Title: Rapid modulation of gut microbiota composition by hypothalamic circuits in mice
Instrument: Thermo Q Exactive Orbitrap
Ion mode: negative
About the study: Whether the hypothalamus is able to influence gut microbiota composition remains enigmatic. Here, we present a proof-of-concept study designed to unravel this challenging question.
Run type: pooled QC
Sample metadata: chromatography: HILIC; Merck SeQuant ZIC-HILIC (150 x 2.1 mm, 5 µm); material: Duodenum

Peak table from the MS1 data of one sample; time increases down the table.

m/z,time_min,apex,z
184.993,10.23,2.4e5,-
186.935,10.23,2.0e5,1
280.107,10.23,1.6e5,-
72.993,10.23,1.0e5,-
231.920,10.23,8.2e4,-
231.944,10.23,7.7e4,-
136.034,10.23,7.6e4,-
532.262,10.23,7.4e4,-
451.270,10.23,4.2e4,-
287.052,10.29,6.3e5,-
208.986,10.29,5.7e5,-
187.862,10.29,5.5e5,-
221.903,10.29,4.3e5,-
75.009,10.29,3.6e5,-
256.028,10.29,3.1e5,-
199.038,10.29,2.7e5,-
145.015,10.29,2.5e5,-
210.984,10.29,2.0e5,-
80.917,10.29,1.7e5,-
88.989,10.29,1.3e5,-
164.013,10.29,1.1e5,-
236.005,10.29,1.1e5,-
207.838,10.29,8.7e4,-
80.995,10.29,8.7e4,-
92.011,10.29,8.0e4,-
356.105,10.29,7.1e4,-
199.020,10.29,6.5e4,-
202.952,10.29,4.8e4,-
107.995,10.29,4.3e4,-
112.042,10.34,6.5e5,-
245.114,10.34,6.2e5,-
229.938,10.34,5.3e5,-
236.971,10.34,5.2e5,-
90.981,10.34,3.4e5,-
332.125,10.34,3.3e5,-
99.010,10.34,3.0e5,-
112.989,10.34,2.8e5,-
267.953,10.34,2.5e5,-
116.037,10.34,2.4e5,-
73.030,10.34,2.3e5,-
137.106,10.34,2.3e5,-
80.978,10.34,2.1e5,-
103.005,10.34,1.8e5,-
188.943,10.34,1.4e5,-
198.809,10.34,1.4e5,-
96.961,10.34,1.4e5,-
261.813,10.34,1.2e5,-
194.026,10.34,1.1e5,-
302.073,10.34,8.4e4,-
142.945,10.34,7.4e4,-
192.015,10.34,7.2e4,-
93.010,10.34,6.6e4,-
134.896,10.34,6.3e4,-
137.026,10.34,6.0e4,-
125.026,10.34,5.8e4,-
442.231,10.34,5.7e4,-
177.914,10.34,5.5e4,-
150.036,10.34,5.1e4,-
94.005,10.34,4.8e4,-
427.178,10.34,4.7e4,-
140.011,10.34,3.3e4,-
217.120,10.39,6.7e5,-
444.210,10.39,6.6e5,-
82.955,10.39,4.9e5,-
193.816,10.39,3.9e5,-
124.956,10.39,3.8e5,-
180.060,10.39,3.2e5,-
239.077,10.39,2.9e5,-
248.922,10.39,2.9e5,-
233.930,10.39,2.9e5,-
219.846,10.39,2.8e5,-
375.189,10.39,2.7e5,-
258.819,10.39,2.7e5,-
249.942,10.39,2.5e5,-
253.827,10.39,2.4e5,-
256.822,10.39,2.3e5,-
203.937,10.39,2.0e5,-
513.267,10.39,1.7e5,-
221.843,10.39,1.6e5,-
371.194,10.39,1.5e5,-
227.067,10.39,1.2e5,-
425.181,10.39,1.2e5,-
144.031,10.39,1.2e5,-
114.927,10.39,1.2e5,-
365.160,10.39,1.1e5,-
205.840,10.39,1.0e5,-
280.236,10.39,9.3e4,-
416.215,10.39,9.0e4,-
84.010,10.39,8.0e4,-
229.006,10.39,7.0e4,-
389.247,10.39,6.8e4,-
146.967,10.39,6.7e4,-
156.068,10.39,6.2e4,-
153.870,10.39,5.6e4,-
190.052,10.39,4.9e4,-
403.307,10.39,3.3e4,-
318.167,10.45,4.6e5,-
120.014,10.45,4.2e5,-
354.144,10.45,2.7e5,-
236.078,10.45,1.5e5,-
614.318,10.45,1.5e5,-
196.075,10.45,1.2e5,-
245.947,10.45,7.8e4,-
125.002,10.45,6.9e4,-
156.031,10.45,6.9e4,-
417.200,10.45,6.6e4,-
187.073,10.45,6.0e4,-
302.136,10.45,6.0e4,-
118.006,10.45,5.9e4,-
202.109,10.45,5.5e4,-
241.120,10.45,4.1e4,-
98.950,10.50,5.8e5,-
71.014,10.50,5.6e5,-
219.015,10.50,4.8e5,-
151.062,10.50,3.2e5,-
147.031,10.50,2.7e5,-
172.026,10.50,2.1e5,-
218.104,10.50,2.0e5,-
145.052,10.50,1.7e5,-
146.083,10.50,1.6e5,-
177.041,10.50,1.4e5,-
229.049,10.50,1.4e5,-
188.057,10.50,1.3e5,-
161.010,10.50,1.2e5,-
189.041,10.50,1.0e5,-
179.036,10.50,1.0e5,-
373.174,10.50,9.7e4,-
125.037,10.50,8.7e4,-
138.021,10.50,8.7e4,-
88.005,10.50,7.7e4,-
202.036,10.50,5.9e4,-
467.301,10.50,4.7e4,-
154.016,10.55,5.1e5,-
143.000,10.55,4.7e5,-
146.047,10.55,4.5e5,-
274.141,10.55,4.3e5,-
197.067,10.55,3.8e5,-
279.233,10.55,2.6e5,-
172.099,10.55,2.6e5,-
303.233,10.55,2.5e5,1
190.055,10.55,2.5e5,-
160.063,10.55,2.5e5,-
178.052,10.55,2.3e5,-
222.027,10.55,2.3e5,-
125.000,10.55,2.0e5,-
187.098,10.55,1.8e5,-
430.231,10.55,1.7e5,-
327.233,10.55,1.5e5,1
163.041,10.55,1.4e5,-
144.068,10.55,1.3e5,-
134.051,10.55,1.1e5,-
126.032,10.55,9.6e4,-
159.031,10.55,9.4e4,-
248.078,10.55,8.9e4,-
224.130,10.55,8.8e4,-
113.001,10.55,8.3e4,-
162.024,10.55,7.9e4,-
173.058,10.55,7.8e4,-
308.125,10.55,7.7e4,-
325.239,10.55,7.2e4,-
173.083,10.55,7.1e4,-
126.906,10.55,7.0e4,-
115.041,10.55,6.6e4,-
159.067,10.55,6.6e4,-
221.031,10.55,6.5e4,-
227.078,10.55,6.3e4,-
117.057,10.55,5.9e4,-
204.067,10.55,5.7e4,-
223.046,10.55,5.6e4,-
200.094,10.55,5.4e4,-
295.228,10.55,4.9e4,-
201.114,10.55,4.3e4,-
301.152,10.60,3.6e5,-
102.021,10.60,3.1e5,-
158.083,10.60,2.3e5,-
192.068,10.60,1.1e5,-
122.087,10.60,1.1e5,-
188.094,10.60,5.9e4,-
165.057,10.60,4.6e4,-
151.027,10.66,6.6e5,1
120.929,10.66,5.9e5,-
237.062,10.66,1.5e5,-
176.040,10.66,1.1e5,-
196.948,10.66,1.0e5,-
372.812,10.66,9.8e4,-
454.776,10.66,8.3e4,-
157.038,10.66,5.9e4,-
128.965,10.71,8.0e5,-
128.955,10.71,5.4e5,-
286.853,10.71,2.3e5,-
129.000,10.71,2.3e5,-
128.952,10.71,1.6e5,-
202.893,10.71,1.6e5,-
370.815,10.71,1.3e5,-
288.851,10.71,1.3e5,-
145.951,10.71,1.3e5,-
266.950,10.71,9.5e4,-
453.305,10.71,7.4e4,-
170.083,10.71,3.8e4,-
632.729,10.76,6.2e5,-
634.728,10.76,4.0e5,-
716.691,10.76,3.1e5,-
172.987,10.76,2.4e5,-
300.878,10.76,1.7e5,-
468.801,10.76,1.6e5,-
718.690,10.76,1.6e5,-
384.839,10.76,1.5e5,-
800.652,10.76,1.5e5,-
214.049,10.76,1.1e5,-
802.650,10.76,1.1e5,-
84.970,10.76,8.4e4,-
150.041,10.76,8.0e4,-
216.918,10.76,6.3e4,-
135.046,10.76,4.7e4,-
74.222,10.76,4.3e4,-
185.094,10.82,1.4e5,-
132.963,10.82,1.1e5,-
280.908,10.82,1.1e5,-
401.291,10.82,9.3e4,-
364.870,10.82,7.0e4,-
91.027,10.87,4.5e5,-
128.920,10.87,9.4e4,-
423.275,10.92,8.5e4,-
210.078,10.92,3.4e4,-
191.996,10.97,4.8e5,-
176.094,10.97,5.6e4,-
91.028,11.03,4.0e5,-
68.996,11.03,3.2e5,-
273.020,11.03,2.2e5,-
224.078,11.03,2.1e5,-
401.130,11.03,1.4e5,-
100.947,11.03,1.0e5,-
208.083,11.03,8.8e4,-
421.175,11.03,8.2e4,-
178.073,11.03,6.8e4,-
341.109,11.08,8.4e5,1
163.026,11.08,6.9e5,-
154.059,11.08,3.0e5,-
196.074,11.08,2.9e5,-
446.225,11.08,1.2e5,-
453.286,11.08,6.0e4,-
90.986,11.08,5.6e4,-
173.010,11.13,7.9e5,-
126.937,11.13,7.8e5,-
345.178,11.13,7.3e5,-
165.041,11.13,6.4e5,-
192.034,11.13,6.3e5,-
155.000,11.13,5.4e5,-
140.987,11.13,5.4e5,-
190.019,11.13,5.4e5,1
500.246,11.13,5.1e5,-
128.934,11.13,5.0e5,-
375.188,11.13,4.5e5,-
82.955,11.13,4.2e5,-
187.943,11.13,3.6e5,-
98.950,11.13,3.3e5,-
232.931,11.13,2.8e5,-
112.042,11.13,2.6e5,-
386.205,11.13,2.5e5,-
133.010,11.13,2.1e5,-
686.144,11.13,1.8e5,-
203.937,11.13,1.6e5,-
218.965,11.13,1.6e5,-
189.089,11.13,1.6e5,-
177.035,11.13,1.5e5,-
294.029,11.13,1.5e5,-
171.078,11.13,1.4e5,-
514.284,11.13,1.3e5,-
133.020,11.13,1.3e5,-
229.938,11.13,1.3e5,-
430.231,11.13,1.3e5,-
315.168,11.13,1.2e5,-
373.173,11.13,1.1e5,-
83.026,11.13,1.1e5,-
402.200,11.13,1.0e5,-
72.993,11.13,9.2e4,-
130.931,11.13,9.0e4,-
286.141,11.13,8.8e4,-
233.930,11.13,8.1e4,-
168.982,11.13,7.3e4,-
84.010,11.13,6.5e4,-
159.067,11.13,5.8e4,-
124.956,11.13,5.3e4,-
389.204,11.13,4.6e4,-
237.088,11.19,7.6e5,-
115.005,11.19,7.5e5,-
302.136,11.19,7.4e5,-
320.092,11.19,6.9e5,-
260.125,11.19,3.6e5,-
122.059,11.19,3.0e5,-
215.140,11.19,2.5e5,-
416.215,11.19,2.4e5,-
332.146,11.19,2.1e5,-
302.047,11.19,2.0e5,-
301.152,11.19,1.6e5,-
372.189,11.19,1.4e5,-
169.052,11.19,1.2e5,-
256.050,11.19,1.1e5,-
99.010,11.19,9.6e4,-
229.006,11.19,7.2e4,-
359.158,11.19,7.1e4,-
103.005,11.19,6.4e4,-
162.050,11.19,4.8e4,-
182.998,11.24,1.1e5,-
88.005,11.24,5.0e4,-
194.104,11.24,4.1e4,-
283.113,11.29,4.9e5,-
214.024,11.29,4.0e5,-
166.040,11.29,3.5e5,-
243.099,11.29,1.1e5,-
173.094,11.34,3.8e5,-
91.991,11.34,2.0e5,-
346.162,11.34,1.7e5,-
149.048,11.34,1.4e5,-
124.042,11.34,1.1e5,-
92.975,11.34,7.0e4,-
144.047,11.34,5.6e4,-
68.994,11.34,4.5e4,-
297.243,11.34,3.4e4,-
187.110,11.39,6.8e5,-
156.992,11.39,5.7e5,-
221.061,11.39,5.6e5,-
245.984,11.39,4.9e5,-
178.974,11.39,4.6e5,-
361.173,11.39,3.4e5,-
86.000,11.39,3.1e5,-
132.869,11.39,2.5e5,-
388.184,11.39,2.1e5,-
230.115,11.39,1.7e5,-
134.866,11.39,1.6e5,-
308.098,11.39,1.3e5,-
460.205,11.39,1.1e5,-
138.021,11.39,8.9e4,-
389.168,11.45,3.5e5,-
68.996,11.45,3.3e5,-
146.967,11.45,2.5e5,-
116.037,11.50,3.4e5,-
142.052,11.50,3.1e5,-
201.125,11.50,3.0e5,-
313.239,11.50,1.1e5,-
229.156,11.50,9.7e4,-
94.012,11.50,7.2e4,-
156.068,11.50,7.2e4,-
246.960,11.55,1.4e5,-
113.000,11.55,1.2e5,-
181.038,11.55,8.1e4,-
185.058,11.55,5.3e4,-
486.015,11.61,7.8e5,-
418.028,11.61,7.2e5,-
318.952,11.61,6.6e5,-
102.958,11.61,5.6e5,-
690.881,11.61,5.4e5,-
157.013,11.61,4.9e5,-
622.893,11.61,4.0e5,-
386.940,11.61,3.5e5,-
186.039,11.61,3.1e5,-
127.003,11.61,3.1e5,-
860.851,11.61,2.8e5,-
238.932,11.61,2.6e5,-
330.964,11.61,2.6e5,-
657.889,11.61,2.1e5,1
262.976,11.61,1.9e5,-
398.951,11.61,1.8e5,-
62.241,11.61,1.7e5,-
374.907,11.61,1.3e5,-
691.383,11.61,1.2e5,-
79.239,11.61,9.8e4,-
250.976,11.61,7.7e4,-
137.037,11.61,7.5e4,-
442.894,11.61,6.8e4,-
125.026,11.61,6.7e4,-
333.939,11.61,6.5e4,-
346.056,11.66,7.8e5,1
792.863,11.66,6.1e5,1
112.982,11.66,5.5e5,-
414.044,11.66,4.4e5,-
112.980,11.66,4.0e5,-
113.019,11.66,3.6e5,-
482.030,11.66,2.6e5,-
104.955,11.66,1.8e5,-
306.919,11.66,1.7e5,-
466.939,11.66,1.5e5,-
225.000,11.66,7.5e4,-
224.078,11.66,7.3e4,-
308.916,11.66,5.1e4,-
455.102,11.71,6.6e5,-
523.088,11.71,3.3e5,-
180.983,11.71,3.3e5,-
341.109,11.71,2.3e5,-
180.986,11.71,1.2e5,-
113.002,11.71,1.0e5,-
113.020,11.77,2.0e5,-
228.082,11.77,1.5e5,-
149.048,11.77,1.4e5,-
265.950,11.77,7.9e4,-
264.935,11.77,5.4e4,-
162.050,11.77,4.7e4,-
391.016,11.82,3.8e5,-
127.053,11.82,3.8e5,-
199.970,11.88,4.1e5,-
